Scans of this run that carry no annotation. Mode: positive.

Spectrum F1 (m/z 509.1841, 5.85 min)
[69.046,22];[130.050,4];[169.061,32];[170.065,4];[177.033,12];
[305.083,8];[305.112,3];[347.131,3];[389.141,31];[390.134,3];
[407.153,16];[408.153,3];[463.172,4];[509.184,100]

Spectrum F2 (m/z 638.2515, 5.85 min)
[101.060,4];[134.082,2];[155.070,3];[156.052,24];[177.033,4];
[204.050,12];[210.062,8];[231.045,3];[254.088,51];[255.091,4];
[272.099,100];[273.103,3];[434.155,3];[481.192,10]

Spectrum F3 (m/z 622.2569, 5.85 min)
[101.060,3];[182.068,10];[212.079,6];[220.084,4];[236.078,6];
[238.094,17];[240.079,3];[254.088,74];[255.092,39];[256.105,100];
[257.106,12];[379.221,3];[418.156,5];[481.190,4]

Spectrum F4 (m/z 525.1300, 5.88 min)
[141.066,84];[159.077,35];[171.076,100];[204.087,19];[279.074,27];
[321.086,32];[321.129,17];[347.101,18];[365.113,25];[405.106,17];
[461.133,27];[479.143,35];[486.362,38];[525.128,36]

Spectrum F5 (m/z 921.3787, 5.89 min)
[463.179,100];[464.183,17];[481.189,84];[482.192,12]

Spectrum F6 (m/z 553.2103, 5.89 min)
[74.945,1];[92.048,4];[101.060,1];[112.051,1];[141.055,1];
[187.072,2];[389.141,4];[407.150,8];[463.179,3];[493.188,1];
[521.184,11];[522.189,1];[536.203,1];[553.211,100]

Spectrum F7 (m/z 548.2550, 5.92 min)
[81.034,25];[99.045,20];[101.060,100];[109.029,20];[111.045,26];
[141.055,58];[155.070,53];[157.084,27];[173.081,89];[187.097,30];
[463.180,22];[481.191,25];[485.358,73];[486.362,22]

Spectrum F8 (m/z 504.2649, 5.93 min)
[75.045,11];[81.034,31];[95.050,15];[99.045,15];[101.060,100];
[109.029,12];[111.044,20];[113.060,18];[135.065,12];[141.055,66];
[155.070,63];[173.081,96];[174.085,10];[187.096,30]

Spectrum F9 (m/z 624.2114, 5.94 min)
[92.041,7];[113.046,31];[166.073,21];[166.086,34];[227.078,100];
[389.139,21];[407.152,23];[463.176,20];[481.189,16];[520.202,29];
[521.187,18];[548.197,62];[549.197,20];[580.221,40]

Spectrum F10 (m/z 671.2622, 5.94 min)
[81.034,3];[92.048,6];[97.040,10];[101.060,4];[123.056,15];
[141.056,4];[141.066,23];[155.070,3];[155.082,9];[166.061,7];
[172.072,36];[198.088,100];[199.091,8];[481.189,3]

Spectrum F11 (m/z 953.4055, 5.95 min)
[92.048,8];[160.954,2];[297.945,3];[320.291,3];[341.711,3];
[363.062,3];[429.323,2];[463.180,33];[464.179,5];[481.189,38];
[482.191,6];[495.206,100];[496.206,20]

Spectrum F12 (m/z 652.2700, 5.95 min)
[92.048,8];[117.997,4];[194.067,8];[210.061,7];[254.089,100];
[286.114,39];[287.096,6];[463.181,7];[471.457,4];[481.190,40];
[482.193,5]

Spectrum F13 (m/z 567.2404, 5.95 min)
[101.060,13];[127.073,10];[141.055,5];[155.070,3];[169.062,4];
[173.081,9];[177.033,26];[183.077,48];[201.087,100];[202.091,5];
[231.046,8];[421.082,5];[481.189,37];[482.192,12]

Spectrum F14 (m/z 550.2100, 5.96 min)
[81.034,5];[92.048,11];[101.060,24];[141.055,8];[155.070,18];
[156.075,5];[165.075,5];[173.082,21];[187.096,5];[407.152,5];
[421.081,7];[463.179,5];[481.189,8];[550.211,100]

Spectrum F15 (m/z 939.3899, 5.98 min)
[92.042,4];[463.180,12];[481.189,100];[482.193,16]

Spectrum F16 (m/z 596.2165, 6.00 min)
[72.879,1];[92.041,4];[211.083,2];[229.093,22];[230.096,2];
[239.117,2];[327.136,2];[389.142,2];[407.153,7];[463.180,15];
[481.187,3];[520.200,3];[596.217,100]

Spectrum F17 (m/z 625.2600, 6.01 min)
[101.060,7];[113.046,30];[166.087,9];[209.069,15];[227.078,100];
[259.104,16];[389.134,19];[407.151,7];[463.180,6];[481.190,8];
[520.197,8];[548.192,27];[549.198,19];[580.222,8]

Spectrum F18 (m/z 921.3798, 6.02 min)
[67.055,2];[126.151,2];[157.132,2];[180.189,2];[195.176,2];
[270.068,2];[315.971,2];[463.179,80];[464.183,16];[481.190,100];
[482.196,17];[639.159,2];[915.930,3]

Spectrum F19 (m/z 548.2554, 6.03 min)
[81.034,26];[95.050,14];[99.045,16];[101.060,100];[109.029,13];
[111.045,19];[113.060,13];[141.055,67];[147.065,17];[155.070,59];
[165.076,14];[173.081,79];[187.097,30];[485.359,12]

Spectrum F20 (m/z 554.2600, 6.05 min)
[92.041,10];[112.051,43];[156.077,16];[389.142,42];[390.147,12];
[407.152,100];[408.157,22];[441.336,21];[463.179,37];[464.182,14];
[477.157,13];[493.192,24];[521.184,98];[522.187,43]

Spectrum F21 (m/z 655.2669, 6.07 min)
[81.034,9];[92.048,31];[128.046,16];[130.051,10];[225.062,100];
[239.076,9];[254.088,30];[255.091,11];[257.089,76];[292.874,10];
[379.069,13];[450.912,10];[463.179,54];[481.185,10]

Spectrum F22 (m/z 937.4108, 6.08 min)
[463.179,30];[464.181,7];[465.195,35];[466.198,5];[479.175,30];
[480.179,6];[481.189,16];[482.193,2];[495.205,100];[496.148,2];
[496.209,24]

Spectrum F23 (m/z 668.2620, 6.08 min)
[194.067,31];[195.071,5];[208.047,5];[226.057,100];[227.060,6];
[252.073,39];[270.083,46];[284.099,12];[302.106,9];[404.935,3];
[463.178,18];[465.194,14];[481.189,5];[495.207,6]

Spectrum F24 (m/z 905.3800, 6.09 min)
[132.049,3];[156.982,3];[199.087,3];[210.765,3];[336.070,3];
[409.962,3];[463.179,73];[464.184,25];[465.194,100];[466.198,12];
[708.899,3];[790.539,3];[798.926,3];[857.367,3]

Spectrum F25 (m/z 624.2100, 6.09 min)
[86.036,3];[92.041,2];[101.060,4];[113.046,23];[128.046,8];
[131.057,5];[141.055,2];[173.081,3];[183.052,4];[209.067,6];
[227.078,100];[259.104,11];[389.132,5];[548.198,4]

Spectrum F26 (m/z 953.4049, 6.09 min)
[92.041,2];[463.178,28];[464.182,2];[481.190,38];[482.196,6];
[495.205,100];[496.210,19]

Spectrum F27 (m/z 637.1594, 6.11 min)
[177.033,21];[194.067,100];[195.071,10];[231.044,10];[245.060,4];
[254.088,4];[272.099,9];[332.092,4];[358.053,9];[421.084,19];
[433.086,3];[465.190,3];[508.118,3];[637.159,12]

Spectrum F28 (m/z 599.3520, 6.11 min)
[102.092,11];[302.196,4];[485.359,100];[486.362,31]

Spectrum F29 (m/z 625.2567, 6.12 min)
[101.060,3];[113.046,26];[128.046,6];[131.057,3];[155.071,3];
[173.081,3];[183.052,3];[209.067,10];[227.078,100];[228.081,9];
[259.104,14];[389.132,6]

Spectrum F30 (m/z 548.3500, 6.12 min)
[81.034,3];[101.060,12];[102.092,10];[111.045,3];[141.055,8];
[155.071,6];[157.084,6];[173.081,9];[187.097,3];[302.197,3];
[463.180,4];[485.359,100];[486.362,27]

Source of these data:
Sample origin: Nostoc punctiforme
Instrument: Q Exactive
Study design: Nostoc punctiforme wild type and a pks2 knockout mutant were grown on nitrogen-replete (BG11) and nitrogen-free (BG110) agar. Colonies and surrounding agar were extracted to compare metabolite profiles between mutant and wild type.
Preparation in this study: Colonies and surrounding agar extracted; analysed by UPLC-MS on a Q Exactive.
Sample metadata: genotype: pks2 knockout; extract: colony and surrounding agar; strain: ATCC 29133 (PCC 73102)
Study: Nostoc punctiforme ATCC 29133
